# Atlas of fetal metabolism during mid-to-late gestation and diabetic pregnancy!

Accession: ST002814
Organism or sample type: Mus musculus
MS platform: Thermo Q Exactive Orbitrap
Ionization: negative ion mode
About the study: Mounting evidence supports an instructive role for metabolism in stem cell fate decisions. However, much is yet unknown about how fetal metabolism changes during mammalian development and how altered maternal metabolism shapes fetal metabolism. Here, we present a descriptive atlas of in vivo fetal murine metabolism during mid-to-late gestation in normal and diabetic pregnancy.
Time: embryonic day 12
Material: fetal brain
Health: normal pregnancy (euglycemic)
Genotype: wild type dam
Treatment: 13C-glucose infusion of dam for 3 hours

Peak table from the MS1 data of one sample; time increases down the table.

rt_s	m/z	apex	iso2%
124	242.1021	2.9e4	-
127	172.9897	1.0e5	-
127	182.9541	8.3e4	-
127	144.0437	3.3e4	-
130	116.9268	1.4e5	-
130	103.0748	1.1e5	-
130	193.0161	7.2e4	-
130	242.0058	5.8e4	-
130	158.0805	4.8e4	-
130	214.9866	4.2e4	-
133	120.9909	2.2e5	-
133	189.0290	6.0e4	-
133	206.0208	5.1e4	-
133	665.2982	3.0e4	-
133	152.0337	2.8e4	-
133	217.0703	2.1e4	-
133	166.1092	2.1e4	-
137	139.0054	6.0e4	-
137	188.0334	3.9e4	-
137	149.0261	3.8e4	-
137	185.0438	2.8e4	-
137	74.9891	2.5e4	-
140	99.0435	1.5e5	-
140	296.0807	8.9e4	-
140	231.1336	3.9e4	-
140	253.0850	3.9e4	-
140	232.1175	3.6e4	-
140	126.0543	2.9e4	-
140	108.0200	2.7e4	-
140	246.9601	2.5e4	-
140	167.0519	1.9e4	-
143	121.0349	1.8e5	-
143	176.0370	1.4e5	-
143	121.9953	5.8e4	-
143	165.0210	4.1e4	-
143	173.0340	3.9e4	-
143	361.0441	3.7e4	-
143	127.0496	3.6e4	-
143	166.0756	3.5e4	-
143	184.9888	3.2e4	-
143	234.0426	2.5e4	-
143	231.0860	2.1e4	-
146	122.0452	1.0e5	-
146	188.9847	9.0e4	-
146	93.0329	6.8e4	-
146	99.0071	4.9e4	-
146	183.0646	3.9e4	-
149	121.0083	1.8e5	-
149	123.9004	1.5e5	-
149	183.0278	8.9e4	-
149	154.9967	7.8e4	-
149	241.0814	6.0e4	-
149	125.8977	4.3e4	-
149	134.8632	3.8e4	-
149	184.9508	3.0e4	-
149	240.1422	2.4e4	-
149	163.0133	2.4e4	-
152	130.9294	1.9e5	-
152	121.0480	1.5e5	-
152	114.9347	1.3e5	-
152	182.9357	1.2e5	-
152	237.0900	9.7e4	-
152	105.9343	8.6e4	-
152	132.9275	7.9e4	-
152	132.8661	7.7e4	-
152	116.9326	5.9e4	-
152	242.9813	5.7e4	-
152	184.9321	3.8e4	-
152	166.0290	3.2e4	-
152	208.0634	3.0e4	-
152	257.0766	2.9e4	-
152	156.9947	2.7e4	-
152	138.9858	2.0e4	-
152	250.1436	1.8e4	-
155	125.8986	3.9e4	-
155	107.9326	3.7e4	-
155	118.0574	3.2e4	-
155	111.0069	2.5e4	-
155	304.0772	1.8e4	-
155	185.0552	1.8e4	-
155	205.0240	1.6e4	-
158	121.0379	1.7e5	-
158	126.0371	3.4e4	-
158	260.1279	2.2e4	-
162	125.0338	1.9e5	-
162	121.0647	1.7e5	-
162	138.0543	9.0e4	-
162	151.0495	7.2e4	-
162	357.0598	2.4e4	-
162	211.0360	2.3e4	-
162	121.0744	2.2e4	-
162	164.9534	2.1e4	-
162	186.0755	1.8e4	-
162	191.0908	1.7e4	-
165	177.0211	8.0e4	-
165	137.0338	4.9e4	-
165	161.0803	4.0e4	-
165	151.0053	3.9e4	-
165	187.1070	3.9e4	-
165	124.9897	2.6e4	-
